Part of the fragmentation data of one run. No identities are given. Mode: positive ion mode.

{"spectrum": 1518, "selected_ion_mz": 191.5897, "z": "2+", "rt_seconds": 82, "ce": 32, "peak_list": [[159.0474,1000],[137.0711,222],[177.0577,188],[70.0653,153],[131.0163,128],[160.0486,122],[176.0814,85],[111.0110,72],[204.0771,71],[110.0711,66],[116.0706,62],[96.9954,56],[84.0446,50],[78.9847,43],[130.0506,42],[145.9658,34],[127.9562,32],[137.5717,32],[149.0259,31],[130.0861,30],[117.0000,30],[159.9452,30],[144.9581,27],[222.0876,27],[135.0108,25],[177.9569,24],[176.9702,24],[119.0160,23]]}

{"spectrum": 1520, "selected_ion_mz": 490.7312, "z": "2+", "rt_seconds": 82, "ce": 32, "peak_list": [[490.7315,1000],[110.0715,259],[232.1412,128],[84.0445,119],[101.0710,106],[369.1954,99],[360.2419,96],[426.6859,86],[497.2950,83],[481.7241,74],[84.0810,69],[227.0664,68],[249.1523,59],[482.2198,58],[355.1252,53],[129.1025,52],[427.1849,41],[181.0611,39],[377.7020,37],[102.0553,34],[244.0941,33],[343.2080,33],[626.3298,33],[455.0316,33],[221.1044,31],[368.6980,30],[417.6795,28],[249.0980,27]]}

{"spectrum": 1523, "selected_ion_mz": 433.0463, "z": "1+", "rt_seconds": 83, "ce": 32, "peak_list": [[359.0091,1000],[415.0354,908],[433.0471,644],[254.9101,360],[316.9628,351],[397.0228,238],[334.9732,237],[372.9886,153],[292.9256,116],[298.9531,99],[236.8996,97],[340.9978,96],[218.8904,67],[175.1189,63],[261.0606,59],[318.9378,55],[329.0011,55],[310.9360,54],[302.9869,48],[348.9522,43],[300.9331,43],[129.1024,43],[304.1632,40],[306.9074,39],[274.9179,39],[159.0481,36],[84.0812,36],[278.9482,36]]}

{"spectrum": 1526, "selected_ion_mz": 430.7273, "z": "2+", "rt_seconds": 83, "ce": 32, "peak_list": [[129.1024,1000],[430.7274,825],[84.0809,490],[159.0765,161],[204.1345,158],[240.1340,144],[141.0661,141],[187.1082,134],[337.6952,105],[84.0446,103],[187.0712,85],[102.0552,70],[529.2627,68],[546.2899,68],[422.2165,61],[395.0784,59],[101.0709,55],[315.1644,53],[239.1499,53],[195.1127,47],[72.0808,46],[413.0243,43],[226.1192,42],[130.1056,40],[124.0391,39],[657.3228,37],[357.0168,37],[222.1237,36]]}

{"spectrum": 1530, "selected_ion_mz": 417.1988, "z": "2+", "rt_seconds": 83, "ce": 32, "peak_list": [[361.0055,1000],[110.0714,952],[417.1971,819],[75.0555,654],[186.0876,579],[169.0610,534],[145.0977,510],[504.2245,417],[319.1406,389],[256.9056,321],[336.9703,284],[399.0312,283],[136.0762,261],[648.3088,261],[318.9579,250],[129.0658,224],[84.0447,219],[408.6887,207],[435.0457,204],[399.6781,176],[374.9904,169],[324.6577,161],[152.0337,155],[100.0759,148],[156.0794,137],[408.1932,136],[141.0664,129],[75.0640,119]]}

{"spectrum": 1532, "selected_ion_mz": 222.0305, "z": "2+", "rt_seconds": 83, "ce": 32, "peak_list": [[126.0168,1000],[135.0223,862],[181.0172,215],[190.0224,178],[117.0114,152],[159.0474,133],[225.0430,110],[126.5177,90],[248.9872,90],[135.5230,89],[113.9981,80],[251.0270,79],[168.0273,70],[104.9933,67],[177.0580,61],[266.9981,56],[204.0192,49],[151.9686,45],[144.0274,34],[161.9701,34],[213.0249,34],[129.0181,32],[233.0165,32],[57.0339,31],[195.0149,31],[181.5186,30],[170.9762,26],[126.0526,24]]}

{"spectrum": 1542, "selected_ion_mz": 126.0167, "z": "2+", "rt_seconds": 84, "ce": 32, "peak_list": [[113.9984,1000],[84.0445,843],[104.9932,698],[108.0445,626],[80.0497,290],[109.0278,271],[98.0600,261],[126.0160,228],[152.9535,214],[84.0805,210],[134.9419,174],[57.0340,167],[81.0336,155],[170.9636,145],[56.9651,120],[69.0337,118],[99.0443,113],[70.0651,107],[123.0037,94],[135.0120,91],[95.9884,90],[98.9933,88],[96.9951,79],[71.0494,78],[159.0466,74],[82.0650,70],[81.0445,69],[105.4936,64]]}

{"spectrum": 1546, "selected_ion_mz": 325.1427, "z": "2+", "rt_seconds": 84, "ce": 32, "peak_list": [[279.6297,1000],[433.2048,733],[304.1613,696],[175.1192,628],[171.0769,497],[70.0289,487],[307.6256,394],[84.0444,326],[189.0868,317],[74.0601,266],[98.0602,263],[316.1360,252],[143.0813,227],[415.1952,226],[158.0927,225],[280.1294,213],[217.0815,198],[116.0706,182],[130.0500,176],[125.0705,170],[293.1343,162],[227.1026,160],[534.2560,159],[102.0554,154],[70.0651,149],[126.0556,148],[434.2077,135],[144.0649,133]]}

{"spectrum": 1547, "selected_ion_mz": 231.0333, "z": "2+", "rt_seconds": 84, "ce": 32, "peak_list": [[159.0472,1000],[95.0127,948],[202.9826,904],[177.0583,715],[248.9884,680],[156.9775,648],[178.0596,625],[205.0364,551],[214.0433,533],[266.9983,413],[160.0490,401],[251.0286,371],[184.9712,348],[113.0229,335],[106.0499,311],[204.0174,305],[116.0713,291],[174.9870,279],[85.0288,278],[185.0944,276],[186.0082,274],[155.9751,271],[192.9616,219],[135.0123,197],[151.9691,192],[197.0650,186],[140.0033,184],[118.9429,181]]}

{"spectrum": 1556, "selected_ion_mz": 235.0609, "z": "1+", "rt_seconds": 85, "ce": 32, "peak_list": [[235.0609,1000],[217.0505,35],[226.0583,8]]}

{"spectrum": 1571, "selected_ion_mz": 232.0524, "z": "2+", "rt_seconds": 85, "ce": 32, "peak_list": [[186.0068,1000],[167.9966,891],[214.0418,850],[205.0365,802],[159.0474,562],[251.0262,515],[140.0020,444],[177.0580,243],[134.9766,217],[135.0089,207],[204.0186,205],[214.5435,200],[184.0128,193],[84.9598,187],[157.9751,186],[196.0304,182],[214.0009,181],[205.5379,179],[143.9816,173],[126.0162,163],[215.0025,155],[203.9801,142],[223.0473,134],[193.0189,130],[121.9912,106],[162.9898,106],[177.0242,87],[221.9909,85]]}

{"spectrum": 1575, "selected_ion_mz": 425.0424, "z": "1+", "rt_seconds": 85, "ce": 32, "peak_list": [[251.0260,1000],[233.0153,466],[269.0368,230],[215.0046,134],[407.0299,84],[158.9784,66],[176.9895,66],[195.0010,22],[251.0728,19],[351.0028,12],[294.9745,10]]}

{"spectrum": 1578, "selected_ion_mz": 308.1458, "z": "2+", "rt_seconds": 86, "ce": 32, "peak_list": [[70.0653,1000],[116.0707,606],[88.0394,288],[87.0554,283],[501.2224,185],[467.1574,117],[511.2308,115],[500.2198,107],[386.2108,100],[442.1704,96],[466.1705,95],[112.0871,94],[196.0606,89],[270.1171,85],[70.0290,78],[352.1282,65],[441.1837,61],[251.1075,57],[483.1957,56],[282.6072,54],[161.0457,51],[327.1407,51],[98.0239,46],[484.1823,45],[272.1373,44],[255.1062,42],[254.1255,42],[369.1619,36]]}

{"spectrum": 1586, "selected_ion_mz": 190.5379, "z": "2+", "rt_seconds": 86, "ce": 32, "peak_list": [[130.0501,1000],[159.0472,603],[84.0445,404],[251.0259,391],[172.0970,228],[177.0580,213],[61.0399,210],[233.0158,164],[144.1023,135],[144.9584,126],[162.9707,114],[126.0171,110],[135.0234,98],[144.0650,82],[176.9888,74],[131.0170,71],[131.0541,68],[102.0556,60],[142.0864,59],[154.0872,59],[146.0461,54],[111.0114,53],[100.0397,51],[195.0013,42],[96.9958,39],[215.0062,39],[158.9813,38],[269.0406,37]]}

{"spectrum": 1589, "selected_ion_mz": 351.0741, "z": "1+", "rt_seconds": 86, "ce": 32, "peak_list": [[159.0473,1000],[177.0579,592],[135.0107,80],[261.0785,68],[243.0673,55],[333.0643,53],[131.0162,48],[96.9951,46],[159.1099,36],[315.0555,25],[78.9848,24],[84.0449,19],[177.0223,18],[117.0008,17],[84.0803,17],[160.1157,16],[110.0714,15],[161.1192,14],[163.0726,13],[305.0648,13],[332.9863,12],[291.0529,11],[130.0503,11],[323.0027,11]]}

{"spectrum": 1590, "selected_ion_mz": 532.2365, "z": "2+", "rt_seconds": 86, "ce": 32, "peak_list": [[159.0763,1000],[187.0714,976],[84.0445,834],[141.0661,738],[313.9954,687],[129.1026,661],[106.0501,611],[155.9740,599],[84.0809,564],[217.0813,489],[201.9791,470],[219.9895,451],[101.0714,445],[339.9741,360],[102.0553,344],[424.1985,343],[87.0558,341],[186.0876,333],[523.2321,253],[216.0989,227],[199.0726,215],[523.7325,208],[372.1518,203],[273.1200,201],[773.3413,199],[274.1057,195],[686.3128,193],[301.1164,190]]}

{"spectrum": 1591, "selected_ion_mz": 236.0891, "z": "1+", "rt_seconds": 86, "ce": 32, "peak_list": [[218.0543,1000],[166.0728,701],[59.0177,300],[59.0119,262],[183.9099,182]]}

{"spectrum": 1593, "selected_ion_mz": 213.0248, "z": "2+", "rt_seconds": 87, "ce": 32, "peak_list": [[126.0168,1000],[135.0222,716],[110.0716,256],[95.0130,205],[117.0113,141],[174.9723,130],[113.9987,116],[196.0569,106],[104.9934,105],[159.0474,102],[126.5182,85],[135.5231,65],[177.0581,62],[88.0758,57],[230.9828,53],[84.0444,52],[195.0132,48],[171.0777,45],[84.0807,43],[129.1391,41],[189.1049,40],[186.9926,33],[144.0269,33],[168.9247,31],[130.0499,31],[186.0088,30],[112.1125,29],[230.6407,28]]}

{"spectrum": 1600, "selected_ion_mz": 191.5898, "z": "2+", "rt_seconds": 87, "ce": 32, "peak_list": [[159.0472,1000],[137.0711,900],[157.0133,666],[139.0028,662],[70.0654,584],[144.9587,424],[145.9669,404],[177.9562,392],[176.0822,390],[130.0863,330],[204.0764,318],[116.0707,310],[110.0720,309],[127.9567,266],[177.0576,254],[159.9462,251],[84.0443,227],[162.9694,218],[146.0250,153],[130.0507,147],[160.0747,134],[137.5727,133],[116.9635,127],[163.9768,119],[131.0160,118],[141.9356,114],[111.0099,109],[100.9684,108]]}

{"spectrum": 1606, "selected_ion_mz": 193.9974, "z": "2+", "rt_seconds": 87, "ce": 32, "peak_list": [[115.9943,1000],[124.9998,649],[139.0030,348],[148.9993,247],[230.9812,215],[212.9716,197],[135.0438,142],[186.9913,129],[184.9912,124],[106.9889,119],[111.0078,118],[157.0144,112],[158.0073,93],[168.9818,91],[175.9884,85],[140.0067,71],[130.0223,68],[101.9962,61],[161.9887,57],[80.0019,54],[170.9971,52],[97.9842,50],[85.0285,46],[116.4957,46],[89.0078,40],[150.9705,39],[135.0041,39],[87.9991,36]]}

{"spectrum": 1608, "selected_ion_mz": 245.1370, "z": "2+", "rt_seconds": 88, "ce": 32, "peak_list": [[227.1028,1000],[116.0707,670],[84.0445,209],[209.0921,125],[181.0972,119],[70.0653,108],[129.1022,39],[72.0809,38],[102.0551,29],[134.0449,26],[213.6207,20],[355.1617,20],[240.1383,14],[84.0805,12],[113.0347,12],[56.7723,11],[200.9986,10]]}

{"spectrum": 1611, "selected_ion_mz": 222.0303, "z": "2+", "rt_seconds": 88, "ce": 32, "peak_list": [[126.0168,1000],[135.0221,885],[190.0221,207],[181.0174,173],[225.0433,148],[117.0114,144],[113.9990,74],[126.5178,73],[251.0252,68],[135.5229,67],[168.0272,62],[104.9933,56],[176.0744,50],[138.0560,45],[161.9615,43],[126.0540,42],[204.0197,41],[166.1145,37],[159.0484,32],[213.0249,30],[112.0868,29],[70.0650,29],[144.0278,29],[95.9880,28],[233.0165,28],[190.5226,27],[168.0624,24],[186.0743,23]]}

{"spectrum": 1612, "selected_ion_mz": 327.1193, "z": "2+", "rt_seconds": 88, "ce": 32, "peak_list": [[318.1155,1000],[327.1194,738],[254.1251,581],[84.0445,457],[269.0450,360],[70.0650,317],[110.0717,294],[98.9841,292],[251.0345,281],[385.1958,236],[244.0930,229],[227.0667,227],[318.6161,221],[269.5872,214],[285.0507,212],[181.0610,204],[260.5828,204],[84.0805,194],[212.0732,190],[266.9951,167],[309.5993,157],[130.0517,135],[247.5957,135],[295.7945,132],[197.0085,126],[56.5175,117],[199.0716,116],[131.7269,115]]}

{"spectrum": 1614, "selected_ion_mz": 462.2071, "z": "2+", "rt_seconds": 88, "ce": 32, "peak_list": [[453.2015,1000],[175.1199,299],[453.7021,298],[304.1619,273],[84.0446,266],[260.1243,231],[70.0651,215],[433.2016,185],[170.0918,176],[171.0755,173],[708.3084,162],[534.2452,158],[101.0707,154],[83.0602,154],[203.1030,154],[435.6858,138],[462.2019,128],[126.0551,126],[444.1872,122],[621.2770,119],[129.0654,112],[102.0550,102],[116.0703,102],[198.0860,98],[153.0659,97],[110.0710,93],[199.0714,82],[158.0924,78]]}

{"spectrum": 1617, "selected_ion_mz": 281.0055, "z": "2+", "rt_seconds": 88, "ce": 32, "peak_list": [[299.0616,1000],[283.0305,165],[265.0200,70],[266.9998,55],[139.0031,54],[157.0132,51],[73.0468,29],[186.9950,29],[184.9920,26],[235.0476,25],[174.9673,24],[253.0589,20],[205.0020,20],[84.0805,20],[84.0444,19],[152.0320,17],[143.0015,16],[248.9871,16],[234.9912,14],[168.9809,12],[129.1378,11],[161.0116,11],[115.9940,10]]}

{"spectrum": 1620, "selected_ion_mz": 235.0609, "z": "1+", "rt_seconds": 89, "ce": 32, "peak_list": [[235.0608,1000],[217.0502,35],[120.0137,9]]}

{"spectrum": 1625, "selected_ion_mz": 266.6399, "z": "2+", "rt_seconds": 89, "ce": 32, "peak_list": [[72.0809,1000],[433.2051,473],[239.1498,313],[84.0445,205],[102.0551,180],[415.1962,143],[256.1766,127],[70.0653,126],[130.0499,119],[55.0546,101],[259.0931,96],[112.0869,96],[148.0604,93],[248.9868,86],[157.1086,84],[434.2068,75],[241.1267,71],[385.2192,68],[416.1801,65],[241.0853,65],[357.2242,63],[174.0581,62],[286.1497,58],[397.1847,56],[304.1618,56],[387.1983,50],[266.6407,43],[243.6367,42]]}

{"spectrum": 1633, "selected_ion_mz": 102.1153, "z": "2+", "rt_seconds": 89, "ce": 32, "peak_list": [[84.9598,1000],[71.0730,688],[134.0965,596],[85.0286,493],[60.0446,422],[72.0808,337],[85.0886,291],[56.0499,269],[112.1123,259],[58.0654,249],[57.0576,151],[87.0677,133],[84.0805,125],[71.9520,105],[84.0441,100],[57.0337,62],[161.1071,61],[71.5747,58],[60.0811,49],[93.0577,48],[74.0602,48],[135.1007,46],[85.5897,44],[56.9649,37],[81.0574,37],[82.0650,34],[129.1389,30],[134.0729,27]]}

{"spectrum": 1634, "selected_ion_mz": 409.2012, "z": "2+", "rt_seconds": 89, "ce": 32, "peak_list": [[409.2020,1000],[110.0715,798],[129.1023,636],[75.0554,441],[136.0761,318],[319.1398,289],[84.0810,279],[186.0882,274],[169.0607,271],[504.2227,216],[129.0676,205],[632.3107,186],[304.6658,183],[400.6875,142],[318.6632,138],[141.0664,126],[182.0825,122],[84.0445,120],[316.6598,111],[327.6669,110],[152.0344,109],[372.1804,107],[240.1334,96],[391.6778,95],[165.0553,81],[323.1472,80],[296.1572,79],[156.0777,75]]}

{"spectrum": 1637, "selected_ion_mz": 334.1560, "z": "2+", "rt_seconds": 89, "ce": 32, "peak_list": [[136.0758,1000],[129.1023,169],[504.2411,127],[84.0445,124],[119.0493,120],[84.0809,107],[91.0544,83],[261.1148,73],[137.0793,63],[226.1224,53],[110.0714,50],[244.1393,50],[147.0765,40],[130.0502,39],[358.1708,36],[147.0443,36],[198.1235,35],[244.0893,26],[505.2437,25],[227.0642,24],[181.0610,23],[88.0394,22],[389.2145,22],[147.1132,21],[364.1684,20],[133.0608,19],[390.1979,19],[208.1081,18]]}

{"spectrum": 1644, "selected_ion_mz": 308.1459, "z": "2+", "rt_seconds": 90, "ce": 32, "peak_list": [[70.0653,1000],[386.2148,640],[116.0710,610],[87.0554,588],[185.0559,375],[501.2422,304],[70.0289,254],[88.0395,237],[442.1706,183],[99.0080,123],[270.1159,117],[441.1832,116],[511.2252,115],[278.6274,111],[168.0303,109],[484.1933,106],[112.0877,98],[282.6074,97],[387.2104,95],[167.0453,91],[483.2000,85],[226.1303,85],[272.1365,79],[327.1414,69],[291.1209,68],[212.1039,65],[157.1087,64],[466.1683,62]]}

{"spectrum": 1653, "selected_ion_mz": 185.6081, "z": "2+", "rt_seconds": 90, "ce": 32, "peak_list": [[156.0772,1000],[126.0551,980],[84.0446,418],[110.0717,327],[74.0601,309],[144.0656,188],[56.0500,182],[269.1607,165],[140.0726,134],[249.1374,105],[130.0512,95],[251.1539,84],[168.0673,76],[72.0815,70],[58.0658,64],[86.0974,60],[138.0555,55],[171.9985,55],[127.0884,54],[166.0618,52],[144.9999,52],[96.0453,51],[223.1602,43],[141.1034,43],[70.0661,43],[124.0404,41],[157.0816,41],[130.9841,36]]}

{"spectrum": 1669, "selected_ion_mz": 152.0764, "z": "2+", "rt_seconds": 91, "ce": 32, "peak_list": [[154.0247,1000],[110.0358,751],[120.0809,536],[110.0715,442],[136.0143,254],[156.0769,241],[122.5577,132],[128.0457,102],[98.0237,79],[103.0542,74],[121.0848,39],[95.0607,35],[99.5547,33],[55.0546,28],[121.0649,27],[107.0492,27]]}

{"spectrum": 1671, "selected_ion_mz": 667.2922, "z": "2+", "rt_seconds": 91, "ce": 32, "peak_list": [[667.2969,1000],[129.1024,232],[110.0715,164],[147.1130,76],[244.1364,68],[262.1394,65],[594.2414,63],[658.2843,59],[195.0869,53],[226.1213,51],[407.1941,46],[130.0867,44],[136.0758,42],[658.7792,40],[198.1241,40],[521.2350,35],[227.0646,32],[373.1721,28],[594.7416,28],[650.2892,25],[621.2281,25],[678.2364,25],[504.2322,24],[355.1302,23],[649.2960,23],[101.0712,23],[167.0932,23],[389.2098,21]]}

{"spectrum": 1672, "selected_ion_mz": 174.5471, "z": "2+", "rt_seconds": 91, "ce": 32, "peak_list": [[139.0027,1000],[129.0184,501],[84.9598,472],[100.9911,409],[70.0653,404],[165.0072,394],[116.0706,356],[111.0076,327],[160.0137,280],[146.9965,249],[157.0131,242],[60.0558,232],[101.0234,175],[128.9860,173],[161.0105,167],[158.0922,157],[56.9651,151],[136.0757,114],[128.0528,111],[145.9656,103],[132.9566,85],[130.0851,80],[130.0979,79],[84.0802,74],[156.9774,72],[68.9969,72],[118.9627,70],[183.0168,69]]}

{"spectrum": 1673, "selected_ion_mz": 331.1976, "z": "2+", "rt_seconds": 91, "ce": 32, "peak_list": [[169.0585,1000],[84.0808,760],[110.0715,702],[151.0482,554],[129.1022,492],[86.0965,464],[152.0324,399],[88.0394,332],[84.0446,290],[306.9113,217],[331.1991,200],[60.0447,190],[307.1644,178],[158.0578,174],[315.0954,140],[123.0530,130],[298.0708,124],[322.6831,122],[180.0262,101],[106.0500,95],[133.0606,95],[204.0635,77],[396.2202,69],[314.1117,69],[181.0623,67],[322.1643,63],[83.0246,61],[317.6659,58]]}

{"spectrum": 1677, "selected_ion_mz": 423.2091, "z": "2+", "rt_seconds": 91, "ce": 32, "peak_list": [[423.2089,1000],[110.0716,343],[84.0807,262],[129.1026,230],[414.7018,177],[87.0557,144],[248.9937,142],[124.9916,125],[84.0446,107],[362.1751,106],[143.0030,102],[70.0657,100],[370.6882,92],[186.9927,89],[205.0020,84],[626.3252,79],[498.2339,75],[414.2030,70],[267.0044,68],[515.2616,64],[106.0499,64],[415.1995,57],[404.9996,55],[268.1387,53],[86.0967,52],[371.1890,49],[405.6913,47],[60.0447,45]]}

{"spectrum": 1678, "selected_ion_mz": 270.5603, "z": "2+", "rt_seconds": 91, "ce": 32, "peak_list": [[136.0757,1000],[224.9715,636],[252.9643,591],[242.9805,468],[203.0341,465],[110.0715,365],[56.0499,361],[70.0653,266],[84.0803,224],[253.0824,202],[287.9815,186],[55.9347,182],[169.0617,181],[185.0230,166],[251.9605,164],[183.5513,162],[119.0501,153],[131.9620,146],[89.9401,144],[197.9828,134],[208.9773,132],[240.9661,129],[72.9372,117],[169.9647,117],[129.1019,108],[91.0534,105],[241.9727,105],[99.9486,102]]}

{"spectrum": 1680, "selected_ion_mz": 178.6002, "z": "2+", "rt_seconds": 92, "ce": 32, "peak_list": [[160.0492,1000],[159.9463,788],[118.9427,781],[105.9350,733],[84.9598,718],[161.0120,593],[156.0775,552],[90.9480,512],[104.9635,442],[136.9538,415],[132.9584,411],[72.9374,340],[96.9952,330],[136.0119,330],[161.0454,320],[60.0447,316],[163.9408,278],[133.0166,273],[123.9454,260],[55.9348,251],[102.9479,248],[150.9693,247],[88.0217,243],[74.9529,226],[149.9614,207],[97.9945,201],[137.0092,196],[164.9485,186]]}

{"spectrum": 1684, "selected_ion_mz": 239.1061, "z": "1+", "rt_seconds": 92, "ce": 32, "peak_list": [[239.1024,1000],[195.0742,643],[142.0475,407],[98.0213,85],[131.1187,41],[124.0755,36],[84.0805,19],[138.0533,18],[142.0728,13],[88.0757,12],[152.0351,11],[221.0907,11],[157.0866,9]]}

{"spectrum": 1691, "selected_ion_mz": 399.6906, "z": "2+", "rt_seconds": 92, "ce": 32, "peak_list": [[399.6903,1000],[110.0715,855],[156.0770,565],[390.6852,364],[183.1130,181],[84.0445,131],[391.1866,128],[102.0552,120],[335.1709,118],[72.0810,109],[201.1232,105],[241.1319,70],[112.0870,69],[385.2177,59],[514.2650,58],[643.3019,58],[70.0652,57],[115.0873,54],[376.6901,53],[486.2709,53],[615.2997,51],[267.1075,46],[211.1077,44],[239.1521,43],[367.6835,42],[249.0976,38],[367.2065,36],[285.1206,35]]}

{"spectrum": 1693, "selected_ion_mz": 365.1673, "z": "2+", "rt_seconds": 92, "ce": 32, "peak_list": [[70.0653,1000],[116.0706,712],[87.0553,496],[88.0396,208],[348.1386,199],[501.2372,198],[615.2646,138],[386.2103,136],[98.0240,132],[318.6235,121],[339.6261,120],[212.0663,116],[184.0750,113],[327.1339,101],[308.1313,95],[182.0825,85],[196.0621,83],[581.1967,80],[183.0851,78],[195.0398,78],[112.0867,77],[229.0940,75],[255.1085,74],[356.6576,72],[70.0286,72],[136.0767,71],[538.2001,64],[166.0578,63]]}

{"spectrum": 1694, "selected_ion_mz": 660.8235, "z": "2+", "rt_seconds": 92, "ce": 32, "peak_list": [[660.8239,1000],[129.1024,192],[216.0981,140],[105.0660,139],[234.1082,74],[147.0766,61],[181.0610,51],[130.0502,51],[186.1239,50],[651.8203,50],[199.0716,44],[652.3162,43],[419.2251,41],[231.0974,35],[240.1370,34],[587.7875,30],[1105.5508,29],[618.3234,26],[203.1031,25],[217.0792,25],[553.2767,23],[317.1458,21],[746.4093,19],[875.4559,18],[164.0349,17],[102.0551,16],[101.0710,16],[299.1358,16]]}

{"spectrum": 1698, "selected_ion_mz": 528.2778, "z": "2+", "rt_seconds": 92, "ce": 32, "peak_list": [[528.2787,1000],[129.1024,770],[519.2735,606],[519.7724,322],[84.0809,250],[110.0715,233],[556.2842,182],[147.0766,165],[234.1092,150],[130.0502,150],[195.0863,136],[419.2251,132],[84.0445,126],[186.1237,109],[482.2610,81],[102.0550,78],[399.2347,68],[323.1828,65],[251.1495,54],[240.1346,54],[669.3659,50],[464.2576,46],[217.0819,45],[362.2037,45],[510.7652,44],[231.0965,44],[500.2700,44],[463.7572,41]]}

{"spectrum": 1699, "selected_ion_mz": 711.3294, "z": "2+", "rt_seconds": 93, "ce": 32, "peak_list": [[711.3320,1000],[110.0715,424],[209.1400,233],[237.1346,128],[164.1183,104],[770.3918,66],[1185.5325,64],[702.3289,60],[647.2810,54],[518.3053,51],[702.8187,50],[253.0927,33],[138.0674,29],[652.2673,29],[390.2112,29],[1186.4949,28],[334.1520,28],[352.1612,26],[1070.4972,25],[647.7787,22],[642.3021,20],[642.8018,18],[192.1135,18],[1057.4423,18],[904.3488,15],[210.1432,15],[593.2631,14],[771.3947,13]]}

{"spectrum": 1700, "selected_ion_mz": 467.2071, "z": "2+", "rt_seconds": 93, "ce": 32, "peak_list": [[136.0759,1000],[467.2085,682],[110.0716,352],[129.1022,303],[147.0770,277],[385.6769,189],[284.1342,185],[527.2194,153],[84.0810,142],[130.0497,128],[249.0978,119],[119.0499,94],[394.1795,94],[328.1641,93],[458.6906,89],[244.1302,88],[770.3371,84],[458.2050,83],[395.1693,78],[84.0443,70],[226.1199,69],[377.1574,68],[266.1258,68],[412.1964,67],[156.0762,64],[91.0542,63],[70.0285,63],[221.1050,63]]}

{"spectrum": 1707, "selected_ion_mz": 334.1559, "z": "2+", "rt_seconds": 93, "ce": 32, "peak_list": [[136.0759,1000],[272.9594,432],[288.9575,389],[110.0714,244],[170.9145,224],[287.9709,223],[222.0616,200],[240.0709,169],[84.0444,165],[241.1301,155],[188.9240,142],[316.9471,140],[84.0805,135],[315.9625,115],[615.3088,108],[62.5520,107],[63.4249,106],[147.1628,105],[233.6999,97],[232.1574,95],[80.8124,90]]}

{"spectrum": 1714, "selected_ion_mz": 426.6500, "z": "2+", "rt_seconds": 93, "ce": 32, "peak_list": [[110.0715,1000],[417.6458,594],[395.6504,507],[136.0763,326],[156.0770,315],[426.6526,290],[112.0872,243],[418.1476,232],[295.0503,210],[223.1185,184],[366.1354,157],[180.9929,155],[396.1519,144],[421.1258,133],[386.6453,121],[138.0672,114],[84.0442,113],[409.0468,108],[379.1096,107],[127.0875,102],[611.2288,100],[183.1140,100],[367.2115,99],[277.0363,91],[227.0136,90],[70.0655,89],[365.6415,87],[264.0051,85]]}

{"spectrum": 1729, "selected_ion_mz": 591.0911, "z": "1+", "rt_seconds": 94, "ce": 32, "peak_list": [[254.0110,1000],[417.0739,590],[392.0060,437],[366.0268,239],[192.0105,198],[348.0168,195],[208.0054,151],[136.0759,132],[194.9724,75],[399.0644,72],[371.0672,62],[236.0008,60],[72.9371,59],[238.0156,57],[107.0493,49],[178.9793,45],[193.9901,32],[182.0811,32],[55.9346,31],[393.0109,30],[342.0185,30],[255.0156,29],[165.0541,28],[150.9845,28],[196.9894,27],[132.0442,25],[343.0167,23],[119.0489,22]]}

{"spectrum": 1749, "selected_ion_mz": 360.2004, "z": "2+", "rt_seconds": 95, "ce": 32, "peak_list": [[84.0809,1000],[129.1025,649],[360.2007,607],[86.0965,426],[351.6880,271],[315.1341,182],[106.0500,167],[244.1306,99],[226.1197,97],[352.1911,82],[373.1744,81],[293.6813,76],[254.1172,73],[355.1599,67],[299.1628,62],[198.1241,61],[285.1653,57],[237.0915,53],[269.1266,46],[307.6802,46],[60.0447,45],[298.1076,43],[240.1346,41],[130.1062,40],[486.2576,40],[501.2692,37],[85.0837,35],[101.1073,35]]}

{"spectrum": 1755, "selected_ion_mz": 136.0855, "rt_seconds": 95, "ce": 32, "peak_list": [[91.0544,1000],[119.0493,684],[118.0652,36],[109.0647,25],[107.0489,23],[92.0581,22],[120.0520,16],[81.0702,12]]}

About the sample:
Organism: Homo sapiens
Mass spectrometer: Thermo Q Exactive HF-X Orbitrap
Sample: clinical group: low semen quality; birth outcome: Live birth; material: seminal plasma; chromatography: Reversed phase; Acquity UPLC HSS T3 C18 (100 x 2.1mm, 1.8um); seminal quality: LSQ
Title: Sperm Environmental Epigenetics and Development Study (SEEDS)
